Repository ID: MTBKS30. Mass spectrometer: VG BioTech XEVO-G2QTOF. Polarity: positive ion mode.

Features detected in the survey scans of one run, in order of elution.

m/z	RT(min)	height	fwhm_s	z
735.144	2.88	2.2e2	7	-
689.174	2.88	1.5e2	8	-
129.019	2.88	1.4e2	15	-
726.227	2.90	3.9e2	4	-
305.066	2.94	2.8e2	3	-
531.104	2.94	1.6e2	9	-
127.075	2.94	1.5e2	14	-
319.081	2.95	2.0e2	3	-
303.046	2.95	1.7e2	3	-
205.122	2.95	1.5e2	8	-
193.069	2.95	1.1e2	4	-
135.043	2.96	3.8e2	3	-
356.097	2.96	3.4e2	3	-
396.125	2.96	3.3e2	4	-
327.108	2.96	2.9e2	2	-
354.097	2.96	2.9e2	6	-
291.083	2.96	2.3e2	4	-
139.037	2.96	2.0e2	7	-
165.088	2.96	1.8e2	4	-
209.043	2.97	2.7e2	3	-
169.976	2.97	2.5e2	8	-
278.138	2.97	1.4e2	3	-
153.054	2.97	1.3e2	3	-
449.040	2.98	2.3e2	4	-
337.098	2.98	2.1e2	13	-
748.148	2.98	1.8e2	7	-
708.167	2.98	1.4e2	5	-
515.128	2.99	3.4e2	3	-
327.114	2.99	3.3e2	2	-
577.160	2.99	2.5e2	3	-
153.093	2.99	1.4e2	3	-
150.074	2.99	2.5e2	3	-
747.159	2.99	2.3e2	11	-
595.151	2.99	2.2e2	2	-
202.949	2.99	2.2e2	4	-
341.139	2.99	1.7e2	2	-
295.058	2.99	1.7e2	2	-
388.157	2.99	1.6e2	4	-
705.181	2.99	1.5e2	3	-
594.261	3.00	3.0e2	1	-
251.138	3.00	2.4e2	13	-
151.072	3.00	1.8e2	2	-
595.176	3.00	1.7e2	4	-
161.057	3.00	1.4e2	2	-
313.070	3.00	1.2e2	2	-
253.142	3.01	1.4e2	2	-
493.212	3.01	1.4e2	5	-
199.988	3.01	1.2e2	4	-
261.120	3.01	4.0e2	1	-
130.159	3.01	2.9e2	2	-
852.319	3.01	2.0e2	3	1
184.983	3.01	1.8e2	3	-
111.019	3.02	3.0e2	4	-
129.055	3.02	1.2e2	17	-
182.983	3.02	2.3e2	3	-
403.078	3.02	1.6e2	3	-
347.120	3.03	1.4e2	5	-
210.146	3.04	2.2e2	7	-
130.968	3.04	1.6e2	7	-
210.152	3.06	3.3e2	7	-
737.175	3.06	2.5e2	6	-
1061.272	3.06	1.6e2	6	-
148.061	3.06	1.6e2	11	-
251.144	3.06	1.4e2	4	-
1118.202	3.08	3.8e2	6	-
763.100	3.08	3.8e2	8	-
708.192	3.08	3.6e2	7	-
190.054	3.08	3.0e2	6	-
728.681	3.08	3.0e2	5	-
1063.312	3.08	1.5e2	6	-
193.073	3.08	1.2e2	5	-
270.009	3.10	3.0e2	6	-
335.073	3.10	1.9e2	5	-
601.103	3.10	1.6e2	7	-
762.118	3.12	3.5e2	6	-
371.107	3.12	3.2e2	5	-
153.091	3.12	2.9e2	4	-
157.049	3.12	2.4e2	11	-
202.122	3.12	1.4e2	4	-
1116.231	3.13	2.8e2	3	-
454.018	3.13	2.1e2	8	-
693.215	3.13	1.9e2	6	-
265.161	3.13	1.6e2	8	-
762.108	3.14	3.0e2	10	-
498.006	3.14	2.5e2	6	-
693.200	3.14	2.4e2	6	-
454.025	3.14	1.9e2	11	-
139.037	3.14	1.8e2	8	-
579.272	3.14	1.2e2	7	-
611.151	3.16	3.9e2	5	-
270.004	3.16	1.9e2	3	-
449.042	3.16	1.5e2	8	-
183.101	3.16	1.2e2	6	-
394.050	3.16	1.2e2	5	-
535.140	3.17	2.9e2	7	-
535.158	3.17	1.7e2	7	-
343.082	3.20	2.2e2	7	-
128.949	3.20	2.3e2	5	-
594.253	3.20	2.3e2	6	-
186.958	3.20	2.0e2	6	-
707.196	3.20	1.9e2	4	-
440.147	3.20	1.6e2	2	-
237.153	3.20	1.2e2	4	-
219.103	3.21	3.5e2	4	-
111.021	3.21	3.0e2	8	-
141.959	3.21	1.5e2	14	-
148.058	3.21	1.5e2	5	-
579.253	3.21	1.4e2	8	-
265.150	3.21	1.4e2	4	-
202.948	3.21	1.3e2	3	-
182.986	3.21	2.4e2	3	-
641.183	3.21	2.0e2	2	-
154.993	3.21	1.2e2	5	-
251.133	3.22	1.8e2	4	-
485.209	3.22	1.1e2	2	-
356.099	3.22	3.7e2	2	-
484.213	3.22	2.3e2	1	-
240.157	3.22	1.7e2	5	-
210.148	3.23	3.9e2	4	1
225.144	3.23	2.7e2	1	-
186.953	3.23	2.0e2	6	-
475.179	3.23	1.6e2	1	1
265.155	3.23	1.2e2	2	-
213.075	3.24	2.4e2	2	-
171.153	3.24	1.2e2	2	-
707.174	3.24	1.8e2	5	1
473.252	3.24	1.4e2	2	-
693.213	3.24	1.2e2	1	-
130.966	3.25	4.0e2	12	-
225.152	3.25	2.8e2	4	-
387.207	3.25	1.5e2	3	-
113.964	3.25	1.3e2	6	-
127.075	3.26	3.1e2	5	-
169.975	3.26	2.3e2	5	-
155.106	3.26	1.3e2	2	-
517.135	3.26	3.9e2	11	-
182.981	3.26	2.2e2	3	-
169.084	3.26	1.5e2	8	-
111.986	3.26	1.2e2	3	-
147.931	3.27	1.7e2	2	-
177.057	3.27	2.8e2	3	-
154.988	3.27	2.5e2	6	-
128.950	3.28	2.8e2	3	-
710.200	3.28	2.4e2	5	-
448.225	3.28	2.0e2	1	-
147.115	3.28	1.6e2	3	-
199.986	3.28	1.5e2	2	-
343.086	3.28	1.3e2	2	-
504.186	3.29	3.6e2	2	-
423.166	3.29	2.2e2	5	-
140.070	3.29	1.7e2	3	-
723.188	3.29	1.6e2	2	-
294.114	3.30	2.5e2	2	-
112.017	3.30	2.0e2	6	-
405.172	3.30	2.7e2	2	-
295.109	3.30	1.8e2	3	-
141.959	3.30	1.6e2	4	-
129.020	3.30	1.4e2	4	-
127.036	3.30	1.3e2	3	-
461.137	3.31	3.9e2	3	-
595.173	3.31	3.8e2	2	-
193.082	3.31	2.0e2	2	-
186.956	3.31	2.7e2	5	-
595.153	3.31	1.9e2	3	-
141.089	3.31	1.7e2	1	-
165.056	3.31	1.3e2	6	-
399.633	3.31	1.2e2	4	-
202.952	3.32	1.8e2	7	-
469.150	3.32	1.6e2	3	-
147.043	3.32	3.2e2	5	-
308.092	3.32	2.4e2	3	-
111.019	3.35	3.6e2	5	-
169.977	3.35	3.2e2	5	-
197.120	3.35	1.8e2	4	-
161.058	3.35	1.5e2	3	-
175.149	3.35	2.8e2	4	-
474.180	3.35	2.4e2	5	-
256.160	3.35	2.1e2	5	-
141.956	3.35	1.3e2	5	-
154.993	3.35	1.2e2	3	-
534.194	3.36	2.8e2	4	-
175.143	3.36	2.4e2	5	-
710.180	3.36	1.3e2	4	-
471.160	3.37	1.8e2	4	-
209.155	3.38	4.0e2	10	-
763.104	3.38	3.3e2	4	-
129.055	3.38	1.9e2	4	-
307.086	3.38	1.7e2	5	-
148.062	3.38	1.7e2	7	-
373.131	3.38	1.4e2	4	-
372.119	3.38	1.4e2	5	-
167.109	3.38	1.2e2	12	-
139.039	3.39	3.8e2	3	-
374.071	3.39	3.3e2	4	-
707.178	3.39	3.3e2	11	-
647.204	3.39	3.0e2	4	-
147.065	3.39	2.8e2	3	-
135.045	3.39	2.6e2	5	-
111.043	3.39	2.5e2	5	-
708.195	3.39	2.3e2	4	-
